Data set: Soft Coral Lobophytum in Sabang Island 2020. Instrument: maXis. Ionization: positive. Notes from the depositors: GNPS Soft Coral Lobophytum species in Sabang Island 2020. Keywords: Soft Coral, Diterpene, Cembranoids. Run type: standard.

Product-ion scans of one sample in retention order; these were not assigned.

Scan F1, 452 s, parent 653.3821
147.0901	35
149.0700	53
158.1430	33
161.0706	48
173.1085	32
175.0905	46
189.0707	43
241.1050	31
241.1402	51
265.1818	33
323.1860	35
337.1678	399
338.1745	999
339.1825	446
340.1879	132
341.2006	70
353.1562	45
355.1775	348
356.1884	93
357.1924	97
651.3649	99
653.3833	846

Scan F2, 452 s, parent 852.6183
69.0328	28
85.0685	84
99.0854	50
113.1030	70
121.0720	48
155.1535	30
169.1703	39
184.0520	793
185.0548	34
197.2041	42
309.3062	52
407.2770	28
426.3010	34
428.3118	43
429.3080	47
665.5835	67
666.5933	67
667.6038	999
668.6064	571
669.6111	58
670.6183	28
850.7026	32

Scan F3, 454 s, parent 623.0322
289.9312	50
290.9160	36
331.9435	109
333.9395	37
351.9525	57
373.9564	40
393.9628	179
413.9699	100
415.9682	94
455.9822	147
457.9776	43
475.9888	153
477.9857	292
540.0037	792
541.0072	100
558.0148	254
623.0313	999

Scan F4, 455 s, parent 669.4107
186.0803	54
216.0932	44
271.1177	25
322.1811	70
323.1876	999
324.1907	305
325.1677	92
337.1645	35
338.1754	123
339.1816	203
340.1852	39
341.1968	29
353.1646	426
353.1996	337
354.1683	226
354.2072	281
355.1801	137
355.2124	108
356.1859	75
357.1944	35
371.1743	58
669.4063	112

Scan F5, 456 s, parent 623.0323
289.9305	40
331.9440	71
351.9509	64
353.9492	49
393.9628	170
413.9714	126
415.9661	105
455.9827	140
457.9803	54
475.9893	150
477.9860	299
478.9850	34
540.0037	748
541.0068	105
558.0151	269
559.0187	34
623.0321	999

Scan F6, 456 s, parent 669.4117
186.0811	44
322.1818	75
323.1878	999
324.1920	220
325.1656	90
337.1675	29
338.1735	44
339.1476	61
339.1825	214
340.1852	41
341.1931	20
353.1641	248
353.1975	117
354.1731	99
354.2050	194
355.1800	134
355.2087	75
356.1844	59
357.1948	76
371.1740	62
667.3937	52
669.4080	210

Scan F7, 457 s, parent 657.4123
243.1203	181
269.1372	49
270.1426	46
283.1545	203
284.1563	47
297.1707	72
309.1707	66
311.1876	72
323.1870	51
325.1662	146
338.1750	49
339.1832	291
340.1912	245
341.1609	46
341.1971	235
355.1790	499
356.1859	150
357.1937	217
358.1943	65
654.3915	70
655.3961	999
657.4094	310

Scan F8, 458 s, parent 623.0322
269.9232	43
287.9349	48
289.9318	58
331.9458	101
351.9520	72
353.9488	42
393.9634	208
395.9578	36
413.9711	113
415.9653	121
455.9838	156
457.9792	59
475.9905	175
477.9855	324
478.9847	37
540.0051	868
541.0077	92
558.0161	303
623.0319	999

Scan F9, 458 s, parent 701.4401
316.1527	17
323.1862	15
339.1837	22
340.1843	8
353.1650	8
353.1985	13
355.1767	28
355.2218	13
356.1845	7
357.1587	9
357.1963	11
369.1956	10
370.1835	7
371.1751	7
385.1908	22
386.1958	9
387.1984	9
669.4164	14
670.4114	12
671.4238	7
699.4269	20
701.4406	999

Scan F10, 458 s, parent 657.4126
243.1170	71
270.1470	39
283.1536	211
284.1584	72
297.1715	33
309.1747	43
311.1500	110
311.1852	36
323.1913	68
324.1971	29
325.1710	69
338.1753	56
339.1845	175
340.1913	209
341.1959	169
355.1795	485
356.1834	131
357.1953	83
611.3978	39
654.3907	115
655.3965	999
657.4122	276

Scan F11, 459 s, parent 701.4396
316.1516	6
323.1901	6
339.1836	49
340.1857	11
353.1651	12
353.1960	5
355.1812	15
355.2141	11
357.1893	5
371.1765	5
385.1909	20
386.1972	6
387.2055	6
669.4147	32
670.4183	8
671.4262	6
699.4207	10
701.4405	999

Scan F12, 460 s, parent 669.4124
186.0812	39
216.0965	42
259.1176	15
271.1169	19
322.1788	78
323.1880	999
324.1921	255
325.1969	38
338.1772	80
339.1833	168
340.1869	28
353.1634	439
353.1988	244
354.1686	138
354.2067	328
355.1766	81
355.2103	77
356.1848	31
357.1950	16
371.1768	16
667.4008	14
669.4120	295

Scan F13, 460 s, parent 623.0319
269.9235	37
289.9304	37
331.9440	66
351.9508	56
393.9636	150
413.9712	83
415.9676	88
455.9811	131
457.9788	48
475.9902	146
477.9850	279
540.0041	739
541.0057	93
558.0150	250
623.0319	999

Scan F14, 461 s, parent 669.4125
186.0809	87
202.0767	26
216.0937	66
217.0988	14
259.1153	30
271.1167	38
322.1800	61
323.1877	999
324.1919	245
325.1971	33
338.1754	155
339.1833	285
340.1871	54
353.1636	417
353.1990	498
354.1684	133
354.2058	434
355.1774	61
355.2107	119
356.1858	42
357.1937	30
669.4128	49

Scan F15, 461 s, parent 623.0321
289.9309	63
331.9445	93
351.9507	54
353.9470	39
373.9553	35
393.9629	150
413.9706	90
415.9657	117
455.9815	132
457.9772	53
475.9901	155
477.9855	320
540.0044	791
541.0063	94
558.0151	272
623.0324	999

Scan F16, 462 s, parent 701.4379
316.1506	35
323.1875	32
331.2166	45
339.1820	160
340.1884	55
341.1945	32
353.1615	67
355.1793	147
355.2141	59
356.1834	46
357.1933	45
369.1969	163
370.1981	49
371.1743	58
385.1907	178
386.1951	34
386.2382	36
387.2055	45
403.2046	35
669.4122	46
699.4234	254
701.4404	999

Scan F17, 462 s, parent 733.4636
184.0513	38
313.2625	11
321.3011	25
338.1748	10
339.2834	19
353.1996	14
355.1768	22
356.1792	14
357.1907	13
385.1905	22
386.1984	14
387.1702	19
387.2039	14
389.1867	12
401.1842	12
417.2195	29
701.4395	78
702.4424	34
703.4420	13
730.4355	16
731.4498	57
733.4669	999

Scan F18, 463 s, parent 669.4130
186.0811	95
202.0773	25
216.0941	86
259.1165	29
271.1168	41
322.1794	60
323.1879	999
324.1924	233
325.1693	44
325.1953	40
338.1752	154
339.1834	256
340.1855	68
353.1650	176
353.1994	455
354.1695	69
354.2066	367
355.1816	73
355.2111	124
356.1853	53
357.1934	38
669.4099	61

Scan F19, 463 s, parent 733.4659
85.0705	13
184.0532	52
313.2664	16
317.1268	13
321.3044	30
322.3061	13
325.2655	19
339.2829	17
355.1804	30
355.2165	20
387.2021	22
399.2098	16
401.1854	12
403.2045	14
415.2032	21
416.2113	19
417.2213	18
701.4425	73
702.4443	33
730.4365	13
731.4452	74
733.4672	999

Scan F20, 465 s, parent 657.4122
187.0883	90
241.1071	76
243.1188	97
257.1385	82
283.1561	81
297.1697	84
310.1789	71
311.1880	139
323.1845	119
325.1659	222
338.1723	101
339.1823	999
340.1882	360
341.1960	214
342.2037	88
355.1803	238
356.1855	145
357.1923	378
358.1962	91
654.3846	258
655.3962	738
657.4111	380

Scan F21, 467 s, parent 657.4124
131.0202	79
189.0689	65
243.1259	88
310.1768	268
311.1516	424
311.1859	169
325.1652	107
325.2037	71
337.1699	99
338.1719	388
339.1830	999
340.1858	248
341.1980	398
342.2081	69
355.1794	325
356.1830	140
357.1965	223
358.1949	72
372.1856	63
654.3834	167
655.3995	856
657.4077	510

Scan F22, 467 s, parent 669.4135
175.0890	34
311.1494	35
311.2835	29
322.1783	86
323.1871	999
324.1930	280
325.1962	43
338.1761	33
339.1840	223
340.1905	52
341.1949	37
353.1665	43
353.1993	138
354.1733	42
354.2084	261
355.1795	199
356.1845	58
356.2075	46
357.1967	92
371.1782	46
667.4041	53
669.4118	310

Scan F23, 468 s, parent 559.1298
252.8649	6
294.1640	5
300.0508	6
302.0446	7
559.1295	999

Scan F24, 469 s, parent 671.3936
188.0253	167
202.0412	430
245.0629	208
257.0635	330
311.1514	662
312.1541	113
323.1874	674
324.1923	172
339.1476	917
339.1829	999
340.1490	197
340.1884	249
353.1631	221
353.2006	124
354.1709	775
355.1803	947
356.1851	371
357.1925	386
371.1771	235
373.1866	116
669.4155	905
671.3987	395

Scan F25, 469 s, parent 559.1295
123.0548	16
226.9331	20
267.0999	16
352.8924	15
356.8310	15
359.1849	22
503.4131	20
559.1305	999

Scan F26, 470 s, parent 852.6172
71.0497	32
85.0680	67
141.1367	27
159.0935	37
169.1752	32
183.1908	32
184.0526	886
185.0550	47
253.2754	39
309.3045	66
328.3142	36
339.1862	41
341.2698	31
407.2880	35
425.2994	48
428.3046	44
665.5868	114
666.5872	71
667.6033	999
668.6045	519
669.6149	110
850.6675	133

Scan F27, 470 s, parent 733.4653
184.0530	164
313.2634	78
321.3045	132
322.3177	38
325.2677	66
339.1906	30
339.2841	79
341.2972	36
356.1887	84
357.1941	59
361.2654	32
371.1765	39
371.2130	88
385.1895	34
399.2104	114
401.2273	30
419.2436	42
443.2704	31
669.4095	41
701.4390	72
731.4415	89
733.4666	999

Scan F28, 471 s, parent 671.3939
159.0173	119
188.0231	186
202.0408	580
245.0617	151
257.0645	378
311.1493	644
312.1554	139
323.1880	468
324.1949	126
339.1467	941
339.1839	999
340.1541	229
340.1881	208
353.1666	170
354.1702	694
355.1780	799
356.1842	280
357.1957	406
371.1753	139
372.1795	122
669.4136	732
671.3994	410

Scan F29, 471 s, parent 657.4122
203.0865	44
219.1226	45
243.1172	72
245.0978	84
255.1338	40
257.1329	81
269.1399	68
311.1538	158
312.1552	62
325.1679	175
338.1704	114
339.1845	957
340.1890	341
341.1992	220
343.1728	49
345.1614	43
355.1808	500
356.1850	221
357.1932	248
654.3808	144
655.3978	999
657.4152	459

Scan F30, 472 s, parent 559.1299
95.0539	41
217.1011	39
310.1289	35
343.2124	32
471.3671	32
557.3724	36
559.1258	999

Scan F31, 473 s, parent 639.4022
97.0332	14
172.0633	21
186.0818	27
229.1049	14
283.2513	14
295.1932	22
323.1872	541
324.1955	999
325.2007	168
326.2050	27
337.1164	14
337.1667	19
338.1759	228
339.1832	407
340.1893	107
341.1946	19
356.1865	41
357.1916	42
369.2005	13
621.3961	13
637.3882	63
639.4027	339

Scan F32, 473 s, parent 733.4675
184.0511	60
185.0583	14
311.2466	16
313.2632	27
321.3053	70
322.3063	17
325.2658	38
339.1823	19
339.2825	40
355.1776	39
387.2006	16
399.2104	27
400.2213	15
415.1937	15
417.2108	18
419.2428	20
437.1884	16
671.4191	19
701.4395	47
702.4466	33
731.4499	86
733.4659	999

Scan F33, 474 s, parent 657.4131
243.1206	13
271.1541	17
283.1527	16
296.1997	37
311.1496	18
311.1849	14
313.1652	35
323.1883	17
327.1797	15
338.1813	23
339.1835	999
340.1891	278
341.1958	76
342.2077	16
343.2119	26
355.1786	99
356.1821	20
357.1957	164
358.1968	41
654.3849	37
655.3970	181
657.4094	113

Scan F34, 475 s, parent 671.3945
188.0260	75
202.0418	138
257.0637	112
311.1498	187
312.1534	55
322.1794	99
323.1878	999
324.1916	232
329.1627	64
339.1472	269
339.1821	242
340.1529	75
340.1848	54
354.1714	243
354.2072	210
355.1768	250
355.2113	87
356.1835	72
357.1931	87
371.1743	79
627.4072	44
669.4127	446

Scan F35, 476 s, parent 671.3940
188.0235	62
202.0411	110
245.0626	46
257.0639	75
311.1513	143
312.1540	40
322.1791	69
323.1876	999
324.1918	248
325.1936	38
339.1469	215
339.1833	169
340.1513	50
353.1987	37
354.1719	147
354.2069	242
355.1783	108
355.2063	54
356.1839	31
357.1951	36
371.1749	52
669.4117	87

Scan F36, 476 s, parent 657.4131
174.0798	21
186.0818	15
191.0833	17
243.1187	22
257.1370	14
283.1502	16
296.1984	37
311.1500	27
311.1878	23
323.1866	34
325.1655	30
339.1836	999
340.1884	404
341.1966	91
342.2018	14
355.1760	23
356.1852	15
357.1952	248
358.1980	41
654.3845	28
655.3947	81
657.4114	63

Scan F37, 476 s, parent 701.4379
316.1504	38
338.1765	51
339.1829	153
340.1870	28
341.1996	81
345.1546	28
355.1831	130
356.1845	42
357.1919	31
369.1942	140
371.1720	45
385.1917	151
386.1979	78
387.2089	45
388.2067	46
644.0120	40
669.4185	133
670.4075	35
671.3995	35
698.4104	38
699.4241	275
701.4401	999

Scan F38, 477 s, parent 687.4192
300.1946	56
311.1549	61
323.1868	126
329.1609	80
331.2153	93
339.1646	236
340.1606	68
353.1628	71
355.1198	89
355.1820	502
356.1843	163
369.1599	90
370.1829	116
371.1739	257
372.1774	78
381.2918	77
382.2957	65
654.3885	65
657.3740	111
667.3954	72
685.4094	859
687.4229	999

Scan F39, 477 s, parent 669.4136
186.0812	28
188.0245	16
202.0412	31
216.0943	21
245.0630	13
257.0630	29
311.1501	52
322.1799	74
323.1875	999
324.1917	230
325.1950	31
339.1478	60
339.1828	67
340.1512	16
353.2001	38
354.1723	52
354.2071	194
355.1796	33
355.2082	50
357.1951	11
371.1743	17
669.4107	44

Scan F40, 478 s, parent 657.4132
174.0807	51
176.0596	32
243.1199	74
245.0991	42
283.1551	49
310.1797	40
311.1505	146
311.1893	56
323.1870	78
325.1712	44
338.1747	34
339.1844	999
340.1901	479
341.1951	201
342.2021	41
355.1785	93
356.1848	46
357.1965	256
358.1990	66
654.3854	69
655.3972	273
657.4125	150

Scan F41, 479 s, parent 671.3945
186.0807	46
188.0238	29
202.0413	109
245.0638	35
257.0638	97
311.1504	110
322.1786	74
323.1880	999
324.1915	204
339.1478	188
339.1821	180
340.1496	46
340.1862	34
353.1975	77
354.1726	163
354.2068	190
355.1786	192
356.1842	52
357.1928	76
369.1951	56
371.1740	47
669.4129	287

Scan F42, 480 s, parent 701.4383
323.1881	24
324.1869	7
337.1689	10
338.1841	8
339.1851	30
340.1872	12
341.2001	28
355.1803	54
356.1851	11
357.1954	13
369.1956	11
381.2938	9
385.1934	42
386.1953	9
387.2074	26
637.3896	16
638.3898	10
669.4142	130
670.4154	74
671.4249	12
699.4254	62
701.4401	999

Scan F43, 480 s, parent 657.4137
159.0534	75
173.0721	49
270.1444	67
283.1529	139
296.1990	73
311.1501	438
312.1509	115
323.1808	53
325.1691	84
337.1642	50
338.1735	139
339.1830	999
340.1885	452
341.1966	283
342.2033	51
355.1800	415
356.1844	86
357.1944	282
358.1966	117
654.3850	110
655.3953	685
657.4075	437

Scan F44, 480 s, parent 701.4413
323.1889	51
324.1922	10
338.1762	15
339.1841	25
340.1881	13
341.1989	18
354.2077	11
355.1769	71
355.2121	18
356.1865	22
357.1989	12
369.1940	29
385.1921	42
386.1952	19
387.2071	32
637.3914	23
644.0245	10
669.4152	100
670.4196	41
671.4174	18
699.4260	139
701.4390	999

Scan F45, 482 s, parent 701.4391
323.1876	12
337.1711	6
338.1732	6
339.1844	11
340.1880	7
341.1994	8
355.1805	18
356.1820	12
369.1955	19
370.1999	7
371.1718	6
385.1919	10
386.1972	10
387.2091	13
401.2237	6
637.3798	8
644.0115	6
669.4102	52
670.4189	29
671.4183	9
699.4254	85
701.4399	999

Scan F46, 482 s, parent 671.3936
188.0243	205
202.0413	493
245.0626	161
257.0644	455
258.0672	105
311.1508	618
312.1553	232
323.1885	828
324.1936	301
329.1617	173
339.1472	999
339.1834	972
340.1495	207
340.1887	302
353.1980	126
354.1710	812
355.1799	564
356.1818	103
357.1969	267
371.1730	242
668.4037	221
669.4113	995

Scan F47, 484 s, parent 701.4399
338.1765	7
339.1802	13
340.1857	6
353.1550	5
355.1813	19
369.1946	11
370.2031	6
385.1931	14
386.1987	7
387.2046	9
637.3882	10
638.3911	6
669.4142	83
670.4160	40
671.4191	9
699.4246	30
701.4402	999

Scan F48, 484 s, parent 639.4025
161.0717	16
184.8670	29
186.0829	30
223.0831	15
295.1933	22
297.1741	15
311.2777	23
323.1349	19
323.1873	172
324.1942	595
325.1991	129
326.2007	17
338.1779	134
339.1835	247
340.1904	57
341.1951	30
356.1870	19
357.1970	24
358.1958	24
621.3992	20
637.3813	53
639.4006	999

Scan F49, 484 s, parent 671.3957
202.0418	134
297.1313	99
311.1517	200
323.1880	656
324.1943	175
337.1661	108
338.1740	172
339.1454	141
339.1824	451
340.1870	162
341.1628	108
341.1976	119
353.1665	197
353.1994	189
354.1701	187
354.2034	125
355.1790	469
356.1871	154
357.1928	261
625.4196	133
668.3980	243
669.4105	999

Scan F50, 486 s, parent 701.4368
295.1407	12
316.1511	13
337.1635	17
339.1853	46
340.1862	14
341.1953	27
355.1788	77
356.1872	27
369.1923	16
371.1768	15
373.1930	17
385.1902	70
385.2245	28
386.1963	37
387.2090	21
411.2415	24
644.0058	17
669.4116	84
670.4221	27
671.4143	12
699.4238	151
701.4401	999

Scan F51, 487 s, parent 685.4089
337.1665	23
338.1718	19
339.1744	18
353.1668	19
355.1774	25
356.1887	29
367.1786	18
369.1617	15
369.1952	30
385.2304	40
627.3660	17
628.3806	15
639.3704	27
640.3714	23
653.3819	103
654.3830	37
655.3806	32
656.3671	17
670.3864	27
671.3755	18
683.3903	43
685.4094	999

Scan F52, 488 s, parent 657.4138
173.0722	74
271.1498	62
296.2002	75
299.1907	62
309.1715	55
310.1762	187
311.1839	241
313.1715	109
323.1964	59
338.1803	61
339.1821	999
340.1918	476
341.2006	233
342.2028	110
343.2115	79
355.1798	455
356.1777	151
357.1958	342
358.1945	69
654.3924	312
655.3984	500
657.4133	530

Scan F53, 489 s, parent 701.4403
201.0320	5
323.1888	6
339.1814	10
355.1788	5
637.3869	10
669.4143	63
670.4156	30
671.4257	11
699.4285	9
701.4398	999

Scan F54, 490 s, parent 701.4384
323.1889	10
338.1760	9
339.1816	30
340.1904	9
345.1599	12
355.1807	24
355.2116	16
356.1810	10
356.2148	9
359.1434	9
369.1899	18
385.1926	21
385.2277	22
387.2082	17
499.2476	13
644.0071	18
669.4141	73
670.4194	40
671.3945	17
671.4260	19
699.4255	53
701.4388	999

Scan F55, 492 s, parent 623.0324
269.9240	49
289.9293	40
291.9252	40
331.9431	102
351.9509	64
353.9471	43
393.9644	158
395.9608	39
413.9710	112
415.9675	97
455.9845	164
457.9795	56
475.9897	162
477.9868	308
540.0055	767
541.0087	122
558.0154	283
623.0322	999

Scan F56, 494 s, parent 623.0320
289.9297	57
290.9152	37
331.9427	86
351.9501	51
393.9636	162
395.9603	41
413.9717	84
415.9664	114
455.9833	165
457.9791	40
475.9913	157
477.9860	271
540.0046	798
541.0070	104
558.0150	213
623.0320	999

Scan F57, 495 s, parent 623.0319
125.9635	38
269.9236	36
289.9301	55
292.9115	36
331.9440	97
333.9368	41
351.9512	71
373.9566	36
393.9642	222
413.9723	126
415.9681	122
455.9835	162
457.9784	71
475.9896	165
477.9854	309
478.9832	46
540.0047	887
541.0075	97
558.0163	298
559.0184	37
623.0321	999

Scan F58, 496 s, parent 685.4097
298.1781	31
323.1884	67
325.2016	24
337.1688	69
339.1847	68
353.2048	22
355.1785	53
356.1808	22
357.1927	33
367.1707	27
369.1986	33
370.2021	43
371.2125	25
373.1858	26
381.2911	46
598.3455	21
637.3829	23
653.3858	89
654.3826	38
656.4077	23
683.3839	51
685.4092	999

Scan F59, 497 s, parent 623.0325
125.9631	41
269.9233	40
289.9306	56
290.9149	48
331.9442	97
351.9511	87
353.9458	35
373.9556	38
393.9632	164
413.9710	120
415.9667	112
455.9815	176
457.9821	52
475.9901	177
477.9864	325
478.9869	41
540.0044	837
541.0061	101
558.0159	263
623.0323	999

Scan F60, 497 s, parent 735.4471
184.0527	41
193.1002	38
204.0583	41
217.0663	97
275.1118	35
313.2641	24
341.1990	26
355.1800	27
356.1877	416
357.1931	178
371.2111	549
372.2142	135
373.2200	34
387.2069	307
388.2099	76
389.2179	27
401.2243	154
402.2298	93
403.2373	68
675.4238	42
676.4272	39
735.4467	999

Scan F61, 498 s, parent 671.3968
121.0757	15
186.0437	23
186.0800	17
193.1004	187
323.1534	17
323.1908	46
324.1899	27
325.1972	15
338.1758	125
339.1825	41
341.2039	15
353.1606	36
354.2070	32
355.1794	31
355.2071	33
356.1877	999
357.1924	270
358.1943	32
653.4208	21
668.3987	43
669.4122	182
671.3962	206

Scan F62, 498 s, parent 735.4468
184.0528	103
193.1004	76
204.0553	43
217.0647	171
275.1115	62
311.1872	51
313.2620	98
339.2783	39
341.1979	54
355.1815	41
356.1864	642
357.1935	214
371.2114	811
372.2158	200
373.2207	34
387.2076	365
388.2120	87
401.2208	212
402.2303	125
403.2377	104
675.4215	42
735.4462	999

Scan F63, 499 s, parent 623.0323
289.9295	50
331.9440	81
351.9511	68
393.9637	126
413.9707	98
415.9671	82
455.9819	119
457.9811	39
475.9884	168
477.9846	287
540.0036	741
541.0061	91
558.0150	229
623.0318	999
